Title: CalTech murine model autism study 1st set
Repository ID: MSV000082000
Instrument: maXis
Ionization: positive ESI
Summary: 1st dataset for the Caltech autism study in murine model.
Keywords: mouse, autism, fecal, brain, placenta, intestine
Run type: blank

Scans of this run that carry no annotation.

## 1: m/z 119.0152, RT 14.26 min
116.9711=435,114.9574=387,113.9680=612,112.9804=403,108.0174=999,
99.9803=306,99.0083=516,82.9923=628

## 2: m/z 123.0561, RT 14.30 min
123.0565=999,115.9672=23,113.9644=186,111.0132=10,109.9377=20,
100.0345=19,99.9478=130,99.1190=30,83.0621=20,80.0478=26,
79.0544=27,77.9292=11

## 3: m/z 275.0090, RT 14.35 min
257.9859=125,251.9951=297,245.9996=176,245.1424=134,235.1321=142,
233.9832=460,232.9903=259,217.0089=142,215.1652=142,214.9864=301,
209.9830=639,208.9763=121,205.9890=247,195.0372=125,191.9700=623,
191.9489=125,189.0058=201,173.9786=171,173.9582=322,172.9917=142,
159.0085=125,155.9769=163,154.9769=121,150.9666=167,148.9759=117,
133.9589=155,132.9588=999,113.9677=117

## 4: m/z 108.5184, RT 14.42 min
101.9209=350,96.0089=999,87.0032=649,82.9965=450,77.9998=500

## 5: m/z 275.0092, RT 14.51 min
234.9994=279,233.9827=356,232.9939=128,221.9817=97,214.9910=236,
209.9841=720,207.0192=105,205.0187=101,204.9784=97,191.9736=999,
185.2349=151,183.9116=89,177.0197=101,174.9718=97,173.9864=89,
173.9628=410,158.9880=128,157.9652=228,155.9738=89,154.9424=93,
151.9699=89,150.9710=108,147.9580=128,142.9941=97,142.9544=287,
132.9615=368,131.9747=97,119.0494=112

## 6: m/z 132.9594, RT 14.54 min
132.9580=999,122.0165=80,104.0106=91,91.0443=148,90.9459=190,
86.0983=498

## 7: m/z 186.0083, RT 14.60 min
181.0262=323,176.9865=102,174.9823=174,171.0536=102,163.9650=98,
163.9329=105,163.9084=102,163.0187=999,162.9962=251,162.0064=142,
161.9696=124,158.0108=592,157.9671=131,153.0092=94,146.0214=149,
145.9565=116,145.0053=301,144.0006=116,140.9674=91,140.0049=523,
139.9842=102,125.9867=280,120.9818=98,119.9763=138,116.9843=414,
113.9627=349,98.9752=636,84.9580=98

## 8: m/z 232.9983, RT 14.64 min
214.9853=147,214.0191=105,210.9735=108,210.1262=119,209.9810=255,
208.9758=189,207.0177=108,205.9868=87,192.9965=87,192.9757=98,
191.9734=999,191.0293=98,190.9916=143,190.9637=154,188.9780=87,
177.9942=199,174.9835=84,168.9415=87,158.9378=161,150.9671=168,
150.9339=105,144.9560=133,142.9548=203,133.9633=112,132.9565=636,
116.9646=311,115.9565=119,87.9507=136

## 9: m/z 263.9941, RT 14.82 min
262.1086=82,242.0170=80,239.9924=71,236.0024=61,233.0140=61,
222.0227=68,221.9799=999,221.0340=64,217.9913=120,207.9689=144,
203.9708=163,198.9710=61,193.9903=236,193.0097=68,178.9693=104,
176.9761=68,175.9738=261,175.9446=80,175.0208=85,174.9883=68,
158.9744=115,157.9683=144,155.0286=108,153.9539=80,150.9685=113,
134.9716=61,120.9781=90,119.0156=59

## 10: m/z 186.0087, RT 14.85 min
181.0282=220,176.0249=156,174.9662=92,164.0267=159,163.0191=278,
162.9953=168,162.0041=89,161.9038=98,160.0092=89,158.0116=156,
145.9919=122,145.9548=86,145.1034=119,145.0089=431,144.9619=86,
144.0221=98,143.9981=183,142.9707=107,140.9992=113,140.0051=394,
134.9918=116,125.9891=101,117.9865=113,116.9806=82,113.9612=131,
101.0762=125,98.9752=999,84.9591=217

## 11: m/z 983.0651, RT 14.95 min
943.9980=133,923.0140=445,922.0127=999,858.6529=74,853.8591=117,
828.6270=98,789.9907=258,785.6911=129,781.6804=105,743.2404=133,
741.2904=125,695.9919=94,677.9608=74,677.8298=137,675.8562=82,
657.9678=86,649.8497=98,628.6436=109,532.8269=121,506.1101=105,
444.9473=148,333.8116=86,328.9695=168,326.8742=101,300.7085=86,
256.9633=117,126.9720=78,83.0213=70

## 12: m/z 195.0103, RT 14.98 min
193.0211=31,192.0016=35,189.9951=39,175.9780=50,174.9738=39,
173.9858=577,172.9874=51,171.9904=44,171.9628=38,167.0467=38,
156.9713=42,155.9754=999,154.9695=33,154.9446=35,153.9796=228,
150.9692=313,142.9542=141,132.9587=490,131.9602=36,129.9958=87,
113.9413=30,111.9854=306,102.9679=31,100.9419=146,98.9696=98,
90.9487=149,79.0572=38,77.0388=32

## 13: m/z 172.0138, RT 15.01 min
167.9662=52,155.9772=833,155.9521=56,153.9806=48,150.9709=699,
149.9637=300,148.9864=56,147.9654=50,146.9667=50,142.9554=272,
142.9148=56,135.1183=48,132.9586=999,130.9905=97,130.9628=114,
129.0019=50,126.9951=62,118.9416=52,114.9466=54,111.9842=255,
108.9132=48,106.0809=81,100.9447=245,98.9678=48,91.0498=66,
90.9481=313,88.9504=77,84.9463=50

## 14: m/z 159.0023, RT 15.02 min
156.9754=64,155.0621=54,153.0114=49,151.9680=92,150.9715=61,
142.9861=87,142.9536=123,141.9561=54,136.9570=148,134.9981=125,
134.9647=77,133.9797=115,132.9608=110,131.9844=77,116.9889=355,
116.9556=61,115.9732=74,113.9640=54,113.0102=92,102.9693=49,
101.0743=69,99.9825=51,98.9761=999,97.9263=59,96.9949=43,
93.9557=59,91.9498=61,89.9395=64
